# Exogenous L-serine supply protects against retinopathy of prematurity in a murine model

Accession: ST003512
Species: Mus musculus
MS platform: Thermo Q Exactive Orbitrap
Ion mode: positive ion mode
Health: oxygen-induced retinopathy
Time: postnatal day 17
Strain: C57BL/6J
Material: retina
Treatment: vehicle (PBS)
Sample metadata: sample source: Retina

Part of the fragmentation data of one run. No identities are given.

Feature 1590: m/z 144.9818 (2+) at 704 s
# Mass, INTENSITY (%)
57.824, 14
60.966, 15
61.495, 15
62.212, 17
62.930, 100
63.391, 20
66.112, 15
66.501, 14
69.894, 19
70.863, 14
72.711, 14
78.358, 22
84.677, 24
88.458, 25
90.727, 14
115.540, 14
121.966, 88
133.997, 20

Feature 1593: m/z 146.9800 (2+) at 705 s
# Mass, INTENSITY (%)
59.050, 29
60.062, 39
60.868, 25
61.627, 30
62.211, 37
62.840, 33
64.928, 100
65.526, 35
69.893, 33
78.357, 54
78.387, 29
84.677, 46
87.942, 33
88.457, 45
100.643, 30
101.184, 25
123.964, 78
133.999, 40

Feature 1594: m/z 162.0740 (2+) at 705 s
# Mass, INTENSITY (%)
57.034, 9
58.066, 12
59.074, 5
60.081, 100
61.230, 7
61.627, 4
62.434, 3
62.705, 4
78.355, 4
78.360, 4
80.247, 3
84.674, 3
84.679, 3
85.029, 31
88.459, 4
100.643, 3
102.092, 28
103.039, 64

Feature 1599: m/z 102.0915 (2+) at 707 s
# Mass, INTENSITY (%)
50.487, 4
56.050, 18
58.066, 100
58.309, 5
59.074, 66
59.177, 4
60.706, 4
61.493, 4
61.496, 4
61.626, 5
62.211, 7
62.432, 4
69.890, 5
78.354, 7
84.045, 7
84.678, 5
88.455, 4
102.092, 81

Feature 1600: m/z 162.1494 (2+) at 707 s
# Mass, INTENSITY (%)
57.034, 10
58.066, 10
59.074, 6
60.081, 100
85.029, 35
102.092, 29
103.039, 76

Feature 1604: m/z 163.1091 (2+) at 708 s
# Mass, INTENSITY (%)
57.034, 13
58.038, 10
58.066, 9
59.069, 8
59.074, 8
60.081, 100
61.085, 65
62.213, 5
78.357, 6
84.678, 7
85.029, 32
86.032, 34
88.461, 5
102.092, 13
103.039, 48
103.088, 6
103.095, 34
104.043, 66

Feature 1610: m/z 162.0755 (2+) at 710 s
# Mass, INTENSITY (%)
57.034, 12
58.066, 11
58.679, 3
59.074, 8
60.081, 100
60.448, 6
62.091, 4
62.162, 5
62.211, 6
62.730, 4
69.895, 3
78.358, 5
85.029, 43
88.461, 5
100.644, 4
102.092, 30
103.039, 60
115.538, 4

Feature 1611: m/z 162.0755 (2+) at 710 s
# Mass, INTENSITY (%)
57.034, 8
58.066, 4
58.310, 3
59.074, 7
60.081, 100
60.837, 4
61.760, 4
62.212, 4
62.978, 3
63.391, 4
69.893, 4
78.359, 4
85.029, 27
88.456, 4
102.092, 25
103.039, 66
115.537, 4
133.997, 3

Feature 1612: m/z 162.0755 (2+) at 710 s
# Mass, INTENSITY (%)
57.034, 10
58.066, 12
59.074, 6
60.081, 100
85.029, 34
102.092, 30
103.039, 73

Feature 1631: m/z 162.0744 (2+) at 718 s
# Mass, INTENSITY (%)
57.034, 9
58.066, 11
59.074, 7
59.177, 4
60.081, 100
61.363, 4
61.894, 4
62.211, 5
63.394, 3
69.891, 4
70.069, 4
78.324, 4
78.354, 5
84.676, 5
85.029, 32
88.455, 4
102.092, 28
103.039, 64

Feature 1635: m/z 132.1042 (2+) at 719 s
# Mass, INTENSITY (%)
60.447, 2
69.893, 2
87.056, 6
90.055, 100
114.067, 3

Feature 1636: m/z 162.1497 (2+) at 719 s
# Mass, INTENSITY (%)
57.034, 14
58.066, 11
58.311, 5
59.074, 5
60.081, 100
60.838, 5
60.967, 5
61.626, 5
62.090, 4
62.211, 7
64.517, 5
69.486, 5
78.358, 5
84.674, 6
85.029, 38
102.092, 30
103.039, 69
157.261, 4

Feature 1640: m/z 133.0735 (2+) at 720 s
# Mass, INTENSITY (%)
59.304, 2
60.576, 3
60.706, 3
61.826, 2
62.210, 3
63.253, 3
67.158, 3
78.360, 3
84.678, 4
88.059, 7
88.461, 3
90.055, 58
91.052, 13
91.059, 100
91.685, 2
100.649, 3
115.070, 3
116.053, 2

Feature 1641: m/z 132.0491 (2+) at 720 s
# Mass, INTENSITY (%)
58.555, 2
62.210, 2
69.895, 2
78.359, 3
84.676, 2
87.056, 6
90.055, 100
114.066, 3

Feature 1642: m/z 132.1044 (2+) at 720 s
# Mass, INTENSITY (%)
69.893, 2
78.357, 2
84.678, 3
87.056, 6
90.055, 100
114.066, 3

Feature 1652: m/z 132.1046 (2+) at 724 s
# Mass, INTENSITY (%)
59.427, 2
62.212, 2
62.296, 2
78.357, 2
84.677, 2
87.056, 5
90.055, 100
114.066, 3
115.541, 2
133.994, 2

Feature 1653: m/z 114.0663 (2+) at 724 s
# Mass, INTENSITY (%)
62.162, 3
62.210, 3
62.706, 3
63.392, 3
63.811, 3
66.558, 3
69.892, 3
72.045, 8
78.355, 4
84.673, 3
86.072, 10
88.455, 3
92.730, 3
100.640, 3
100.647, 2
104.082, 7
114.066, 100
133.993, 3

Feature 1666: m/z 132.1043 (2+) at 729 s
# Mass, INTENSITY (%)
63.531, 2
69.892, 2
87.056, 5
88.456, 2
90.055, 100
114.067, 2

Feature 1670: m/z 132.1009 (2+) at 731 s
# Mass, INTENSITY (%)
87.056, 6
88.455, 3
90.055, 100
114.066, 3

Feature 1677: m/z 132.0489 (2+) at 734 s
# Mass, INTENSITY (%)
58.680, 3
59.051, 3
60.191, 3
61.229, 3
61.628, 3
62.090, 3
62.210, 3
62.706, 3
69.892, 3
78.357, 5
84.677, 3
87.056, 5
88.458, 4
90.055, 100
100.646, 3
114.067, 3
120.477, 3
133.997, 4

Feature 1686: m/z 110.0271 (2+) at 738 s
# Mass, INTENSITY (%)
56.050, 39
60.448, 8
60.966, 7
61.894, 7
62.162, 9
62.209, 7
62.706, 7
78.325, 10
78.356, 9
83.061, 82
84.674, 14
88.422, 7
88.459, 7
92.017, 100
93.045, 52
100.644, 8
110.027, 58
114.869, 7

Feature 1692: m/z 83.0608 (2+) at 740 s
# Mass, INTENSITY (%)
54.035, 3
56.050, 74
58.310, 3
59.680, 2
60.838, 3
61.230, 4
61.628, 3
64.516, 3
66.982, 3
69.892, 3
78.351, 2
78.359, 3
83.061, 100
90.969, 3
100.641, 2
100.648, 3

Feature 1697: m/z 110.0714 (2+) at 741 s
# Mass, INTENSITY (%)
56.050, 38
56.053, 8
62.210, 11
62.569, 12
69.892, 10
78.357, 10
81.045, 7
83.061, 100
84.671, 7
84.676, 10
87.267, 7
88.458, 12
91.950, 6
92.017, 76
93.045, 45
100.646, 8
110.072, 87
115.482, 6

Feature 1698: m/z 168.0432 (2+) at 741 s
# Mass, INTENSITY (%)
51.583, 18
55.482, 17
59.176, 20
60.191, 20
60.317, 27
62.209, 19
62.709, 19
63.393, 16
69.892, 16
69.896, 16
75.198, 16
78.359, 31
88.459, 18
115.539, 21
126.022, 55
157.267, 20
168.044, 100
187.157, 24

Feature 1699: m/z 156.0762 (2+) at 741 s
# Mass, INTENSITY (%)
56.050, 7
61.895, 3
62.208, 2
62.704, 3
63.393, 3
68.050, 2
78.355, 3
81.045, 4
82.053, 7
83.061, 18
84.675, 3
88.458, 2
93.045, 11
95.061, 9
100.642, 2
110.072, 100
133.988, 2
156.076, 22

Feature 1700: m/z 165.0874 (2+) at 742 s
# Mass, INTENSITY (%)
60.057, 6
61.229, 7
61.494, 8
62.211, 6
62.296, 8
69.892, 7
78.355, 8
78.359, 6
84.675, 9
88.061, 12
89.068, 19
91.205, 7
100.056, 10
100.645, 7
102.072, 7
118.079, 100
133.990, 7
165.088, 27

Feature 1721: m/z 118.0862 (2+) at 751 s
# Mass, INTENSITY (%)
51.414, 2
60.057, 3
62.210, 3
62.297, 3
62.568, 3
69.034, 34
71.050, 4
77.244, 2
78.359, 3
82.066, 9
84.674, 2
87.045, 100
88.458, 3
89.068, 7
100.056, 5
100.076, 35
118.088, 9
134.000, 2

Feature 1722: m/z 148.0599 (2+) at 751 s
# Mass, INTENSITY (%)
56.050, 13
59.177, 4
59.301, 4
60.707, 6
62.210, 4
64.232, 4
66.410, 4
69.894, 4
78.358, 6
84.045, 100
84.675, 6
85.718, 4
88.459, 5
102.055, 15
115.538, 6
130.050, 7
133.997, 6
157.263, 5

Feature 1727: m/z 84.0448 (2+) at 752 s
# Mass, INTENSITY (%)
56.050, 81
57.106, 3
58.842, 3
61.893, 4
62.090, 4
62.210, 5
63.113, 4
63.117, 6
67.769, 4
69.893, 5
73.054, 3
74.594, 3
78.359, 7
78.763, 4
84.045, 100
85.592, 4
88.456, 4
100.646, 6

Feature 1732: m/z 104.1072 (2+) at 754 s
# Mass, INTENSITY (%)
53.097, 2
58.066, 13
60.081, 71
60.966, 2
61.759, 2
62.090, 3
62.209, 4
62.433, 2
62.930, 4
67.614, 3
69.867, 3
78.360, 4
84.673, 2
84.678, 3
88.460, 3
104.107, 100
114.928, 2
115.537, 2

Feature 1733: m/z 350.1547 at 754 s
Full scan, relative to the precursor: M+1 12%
# Mass, INTENSITY (%)
57.224, 19
57.703, 19
58.417, 13
62.210, 18
62.298, 17
62.704, 25
69.892, 17
78.356, 26
84.673, 14
125.602, 13
160.995, 13
184.185, 13
211.515, 21
211.539, 100

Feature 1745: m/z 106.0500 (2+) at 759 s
# Mass, INTENSITY (%)
60.045, 100
62.210, 2
63.811, 2
64.928, 3
69.894, 2
78.360, 2
88.040, 11
88.460, 3
106.050, 3

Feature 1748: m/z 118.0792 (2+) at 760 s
# Mass, INTENSITY (%)
58.066, 12
60.057, 35
60.707, 11
60.968, 15
61.761, 12
62.298, 12
62.978, 12
63.255, 13
67.615, 12
69.034, 24
78.355, 16
87.045, 64
88.457, 15
89.068, 85
100.056, 49
100.076, 26
118.079, 100
133.997, 11

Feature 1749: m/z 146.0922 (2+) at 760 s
# Mass, INTENSITY (%)
55.708, 3
59.175, 3
60.056, 3
60.081, 65
61.361, 3
61.894, 4
62.210, 4
63.391, 3
64.517, 3
66.113, 3
78.357, 4
81.721, 3
84.671, 3
84.676, 3
86.060, 7
87.045, 100
100.643, 4
146.092, 6

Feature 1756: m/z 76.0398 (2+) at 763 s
# Mass, INTENSITY (%)
55.938, 11
56.752, 13
58.066, 21
59.052, 13
59.176, 11
60.705, 11
60.708, 18
62.210, 11
62.730, 12
63.393, 12
63.671, 14
64.516, 15
69.328, 14
69.893, 14
76.040, 100
78.356, 15
84.001, 11
84.672, 15

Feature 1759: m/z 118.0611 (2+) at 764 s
# Mass, INTENSITY (%)
55.030, 29
60.057, 22
60.318, 8
60.706, 7
61.494, 7
62.208, 7
62.567, 8
72.056, 100
73.040, 27
76.040, 83
78.358, 11
87.045, 10
88.462, 7
89.068, 54
100.056, 30
101.035, 38
115.539, 7
118.061, 45

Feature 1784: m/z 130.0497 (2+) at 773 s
# Mass, INTENSITY (%)
56.050, 8
57.105, 3
57.823, 3
60.319, 3
62.162, 4
62.210, 3
62.297, 4
64.093, 3
64.946, 4
69.892, 4
78.327, 4
78.359, 4
84.045, 100
85.029, 8
88.457, 4
115.535, 4
130.050, 14
133.999, 4

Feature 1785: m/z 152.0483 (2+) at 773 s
# Mass, INTENSITY (%)
58.067, 7
59.048, 79
61.098, 8
61.894, 8
62.091, 8
62.210, 11
63.392, 8
78.358, 14
84.511, 7
84.676, 9
86.072, 36
87.080, 100
88.460, 10
93.898, 7
100.647, 9
115.538, 8
119.069, 15
152.048, 32

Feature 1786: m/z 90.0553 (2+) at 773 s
# Mass, INTENSITY (%)
56.634, 55
58.311, 57
59.681, 55
60.839, 58
60.968, 55
61.230, 82
61.494, 64
62.207, 56
62.211, 52
62.841, 53
64.803, 60
69.894, 48
75.061, 51
78.357, 100
84.673, 89
88.456, 51
88.461, 50
100.646, 54

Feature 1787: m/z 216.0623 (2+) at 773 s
# Mass, INTENSITY (%)
58.679, 55
60.578, 52
60.770, 49
61.229, 100
62.061, 69
62.207, 58
62.708, 60
65.380, 60
69.896, 50
77.432, 54
78.357, 99
83.461, 48
84.671, 74
88.460, 98
90.864, 52
100.649, 61
133.995, 54
196.579, 51

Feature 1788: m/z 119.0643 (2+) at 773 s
# Mass, INTENSITY (%)
56.033, 28
57.885, 27
59.051, 42
60.446, 39
60.838, 30
61.229, 27
62.161, 39
62.208, 46
73.053, 29
73.060, 100
74.044, 40
76.040, 30
77.043, 55
78.356, 47
84.673, 48
88.457, 38
100.647, 35
119.065, 66

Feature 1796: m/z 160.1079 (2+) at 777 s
# Mass, INTENSITY (%)
55.055, 77
58.066, 5
59.050, 21
60.081, 100
60.837, 2
60.967, 4
62.162, 3
62.210, 3
64.234, 3
69.893, 3
78.357, 4
78.760, 2
83.050, 17
84.673, 3
88.458, 3
100.076, 4
101.060, 80
160.108, 10

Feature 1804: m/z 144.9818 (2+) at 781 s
# Mass, INTENSITY (%)
56.868, 13
58.927, 14
59.177, 13
60.576, 11
60.708, 18
62.212, 22
62.930, 100
63.393, 14
66.409, 12
69.870, 12
69.891, 14
76.062, 12
78.359, 20
84.677, 15
88.459, 22
100.644, 14
121.966, 84
142.575, 12

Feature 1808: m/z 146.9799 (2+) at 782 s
# Mass, INTENSITY (%)
61.761, 27
62.163, 25
62.210, 36
62.298, 30
63.115, 25
63.809, 31
64.928, 82
69.034, 70
69.895, 29
78.358, 38
84.045, 100
84.677, 40
87.045, 29
88.400, 29
88.457, 31
115.538, 26
123.964, 90
130.051, 27

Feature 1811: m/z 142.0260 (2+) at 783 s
# Mass, INTENSITY (%)
53.649, 39
59.112, 41
61.229, 64
62.210, 65
63.116, 52
65.380, 50
65.524, 52
67.311, 56
69.892, 64
76.320, 44
77.483, 42
78.355, 56
78.360, 44
84.675, 100
88.460, 66
100.645, 53
133.999, 58

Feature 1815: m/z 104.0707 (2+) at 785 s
# Mass, INTENSITY (%)
62.930, 3
68.050, 3
69.034, 58
78.358, 3
86.061, 28
87.045, 100
104.071, 2

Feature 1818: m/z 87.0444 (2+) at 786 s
# Mass, INTENSITY (%)
60.577, 1
60.968, 1
61.760, 1
62.209, 2
62.296, 1
62.570, 1
69.034, 2
69.895, 1
70.037, 16
72.838, 1
78.327, 1
78.358, 2
84.506, 1
84.673, 1
87.045, 100
89.315, 1
89.787, 1
92.171, 1

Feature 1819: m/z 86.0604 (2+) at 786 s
# Mass, INTENSITY (%)
68.050, 7
69.034, 100
86.061, 30

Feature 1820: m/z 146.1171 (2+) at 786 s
# Mass, INTENSITY (%)
56.750, 18
58.066, 25
60.081, 61
60.447, 19
61.894, 29
62.209, 24
63.392, 19
64.092, 22
69.893, 27
78.327, 24
78.357, 38
84.642, 22
84.673, 26
87.044, 100
88.459, 26
100.647, 27
133.998, 20
146.117, 35

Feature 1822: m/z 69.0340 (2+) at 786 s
# Mass, INTENSITY (%)
53.003, 6
53.059, 3
57.395, 2
58.679, 3
59.935, 3
60.837, 3
61.229, 4
61.232, 3
61.628, 4
62.210, 3
62.709, 3
63.324, 3
66.858, 3
69.034, 100
74.698, 3
78.357, 4
80.717, 3
84.676, 4

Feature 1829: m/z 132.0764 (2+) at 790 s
# Mass, INTENSITY (%)
55.505, 3
56.750, 3
57.105, 4
57.824, 4
58.066, 4
62.163, 4
62.212, 5
62.840, 4
69.867, 4
69.892, 5
78.356, 7
84.676, 6
88.456, 6
90.055, 100
101.986, 4
121.930, 3
132.077, 40
133.999, 4

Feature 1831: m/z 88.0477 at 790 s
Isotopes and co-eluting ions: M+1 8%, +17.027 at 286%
# Mass, INTENSITY (%)
55.938, 6
69.892, 9
69.896, 6
71.038, 14
88.048, 100

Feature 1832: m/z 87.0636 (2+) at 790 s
# Mass, INTENSITY (%)
59.050, 6
60.062, 6
60.838, 6
61.495, 5
62.211, 7
62.432, 6
62.730, 5
63.253, 5
65.526, 6
69.034, 15
69.893, 5
70.037, 100
78.354, 6
78.359, 5
84.672, 5
84.677, 5
91.926, 5
100.644, 6

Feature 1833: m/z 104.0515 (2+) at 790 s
# Mass, INTENSITY (%)
68.050, 5
69.034, 65
78.359, 2
86.061, 27
87.045, 100

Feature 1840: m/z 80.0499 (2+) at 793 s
# Mass, INTENSITY (%)
57.824, 35
58.556, 45
60.318, 55
60.708, 44
61.495, 38
62.730, 41
63.253, 40
63.392, 35
63.810, 66
64.233, 39
69.893, 62
78.326, 40
78.356, 66
80.050, 100
84.676, 43
88.456, 50
92.415, 36
99.211, 38

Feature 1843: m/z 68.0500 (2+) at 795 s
# Mass, INTENSITY (%)
56.693, 1
61.494, 1
62.210, 1
62.296, 1
62.706, 1
68.050, 100
78.360, 1
84.676, 1

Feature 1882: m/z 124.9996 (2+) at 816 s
# Mass, INTENSITY (%)
56.401, 15
61.099, 15
61.227, 14
61.231, 30
61.627, 17
61.759, 16
62.210, 16
63.117, 13
78.358, 20
81.823, 12
82.541, 12
84.676, 20
88.460, 18
98.985, 100
108.075, 13
121.937, 13
125.000, 67
133.996, 13

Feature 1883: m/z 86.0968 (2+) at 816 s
# Mass, INTENSITY (%)
56.050, 8
56.750, 3
58.432, 3
61.494, 4
62.161, 2
62.212, 4
62.708, 3
64.518, 3
68.050, 6
69.034, 100
69.893, 3
71.074, 29
78.356, 4
78.360, 3
80.917, 3
86.097, 20
88.460, 4
100.281, 3

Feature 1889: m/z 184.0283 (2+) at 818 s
# Mass, INTENSITY (%)
56.050, 6
58.066, 5
60.081, 33
61.098, 2
61.363, 2
71.074, 28
84.676, 2
86.097, 100
98.985, 39
100.647, 2
104.107, 3
125.000, 50

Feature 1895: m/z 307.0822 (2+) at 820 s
# Mass, INTENSITY (%)
61.101, 18
61.627, 18
62.209, 22
64.517, 16
76.040, 19
78.357, 20
84.045, 100
84.676, 14
88.457, 17
93.499, 15
100.644, 14
130.050, 80
133.999, 20
157.260, 17
187.150, 14
212.146, 58
212.170, 23
355.072, 17

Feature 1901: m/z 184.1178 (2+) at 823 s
# Mass, INTENSITY (%)
56.050, 6
58.066, 3
60.081, 29
61.494, 3
62.210, 2
62.297, 3
62.841, 3
66.857, 2
71.074, 26
78.357, 3
84.675, 3
86.097, 100
88.459, 3
98.985, 31
104.107, 4
125.000, 49
157.261, 2

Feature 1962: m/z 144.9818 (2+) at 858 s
# Mass, INTENSITY (%)
59.302, 16
59.427, 15
60.448, 18
62.090, 16
62.210, 20
62.213, 23
62.930, 100
62.979, 20
67.767, 17
69.891, 28
78.355, 24
84.004, 15
84.509, 15
84.675, 26
84.680, 16
121.966, 88
133.994, 15
157.256, 17

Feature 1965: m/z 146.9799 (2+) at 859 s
# Mass, INTENSITY (%)
58.802, 41
60.706, 43
61.361, 36
62.090, 43
62.211, 48
62.705, 34
63.670, 42
64.517, 46
64.928, 94
67.008, 35
69.034, 79
69.893, 56
78.356, 63
84.677, 56
88.456, 42
91.687, 41
123.964, 100
157.251, 47

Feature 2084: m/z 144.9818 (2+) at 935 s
# Mass, INTENSITY (%)
57.823, 15
58.927, 16
62.163, 17
62.210, 24
62.566, 18
62.930, 98
63.811, 16
65.670, 18
66.557, 16
69.892, 21
78.356, 17
81.115, 16
84.677, 15
88.858, 16
100.632, 15
115.542, 16
121.966, 100
134.000, 19

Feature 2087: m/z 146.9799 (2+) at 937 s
# Mass, INTENSITY (%)
59.679, 33
62.088, 34
62.209, 37
62.296, 50
62.841, 41
64.928, 100
69.034, 67
69.893, 35
71.271, 33
78.358, 38
81.720, 31
84.673, 37
88.458, 40
92.660, 32
100.644, 38
115.543, 39
123.964, 70
157.266, 34

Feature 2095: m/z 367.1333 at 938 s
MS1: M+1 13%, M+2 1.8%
# Mass, INTENSITY (%)
60.062, 27
61.893, 30
64.092, 28
133.992, 32
187.155, 26
212.200, 100
212.225, 82
353.837, 33

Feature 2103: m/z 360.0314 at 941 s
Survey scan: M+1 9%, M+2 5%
# Mass, INTENSITY (%)
58.925, 61
60.966, 84
62.979, 77
64.092, 54
69.893, 100
95.929, 56
133.995, 87
302.938, 85
353.832, 97
360.028, 62

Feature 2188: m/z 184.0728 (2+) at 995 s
# Mass, INTENSITY (%)
56.169, 9
56.284, 8
60.081, 12
62.212, 12
62.432, 9
62.703, 11
62.707, 12
62.731, 10
71.074, 18
78.360, 11
84.675, 12
86.097, 49
91.671, 9
98.985, 19
100.645, 9
125.000, 20
133.996, 9
184.073, 100

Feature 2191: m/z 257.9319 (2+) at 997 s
# Mass, INTENSITY (%)
60.707, 30
61.494, 27
61.894, 24
62.088, 18
62.211, 25
62.567, 23
67.158, 22
69.893, 26
75.726, 16
78.327, 18
78.356, 23
84.675, 24
88.459, 33
88.859, 18
92.170, 17
100.643, 26
133.992, 24
213.076, 100

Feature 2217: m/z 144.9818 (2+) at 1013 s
# Mass, INTENSITY (%)
59.428, 16
60.447, 24
60.837, 14
61.628, 17
62.088, 13
62.161, 13
62.211, 15
62.930, 84
63.118, 13
67.771, 16
69.011, 13
69.865, 18
78.357, 20
84.675, 24
100.646, 17
121.967, 100
133.996, 15
157.253, 17

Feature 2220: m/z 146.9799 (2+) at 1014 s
# Mass, INTENSITY (%)
59.301, 30
60.707, 30
62.208, 42
63.254, 45
63.810, 37
64.928, 100
64.946, 38
67.616, 29
69.034, 71
69.868, 31
69.894, 42
78.358, 61
83.790, 36
84.675, 34
88.459, 33
100.646, 33
115.537, 32
123.964, 84

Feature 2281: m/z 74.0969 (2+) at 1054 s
# Mass, INTENSITY (%)
59.428, 5
60.446, 4
60.449, 4
61.230, 6
61.760, 5
62.162, 4
62.211, 7
64.091, 3
64.801, 4
64.945, 3
69.894, 4
74.097, 100
78.356, 6
83.162, 4
84.679, 4
88.459, 6

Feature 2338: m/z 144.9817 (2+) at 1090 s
# Mass, INTENSITY (%)
58.556, 16
60.707, 23
61.761, 16
62.209, 24
62.568, 17
62.930, 96
63.393, 21
66.260, 15
69.892, 27
75.068, 16
78.327, 16
78.357, 40
81.722, 15
84.675, 29
88.459, 16
121.966, 100
131.949, 15
133.995, 23

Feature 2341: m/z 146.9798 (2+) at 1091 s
# Mass, INTENSITY (%)
51.202, 24
57.824, 25
60.705, 33
62.209, 42
62.705, 29
62.979, 27
63.811, 31
64.092, 32
64.928, 100
66.335, 25
69.034, 50
69.893, 28
78.326, 38
78.357, 46
84.673, 32
88.457, 30
89.088, 26
123.964, 70
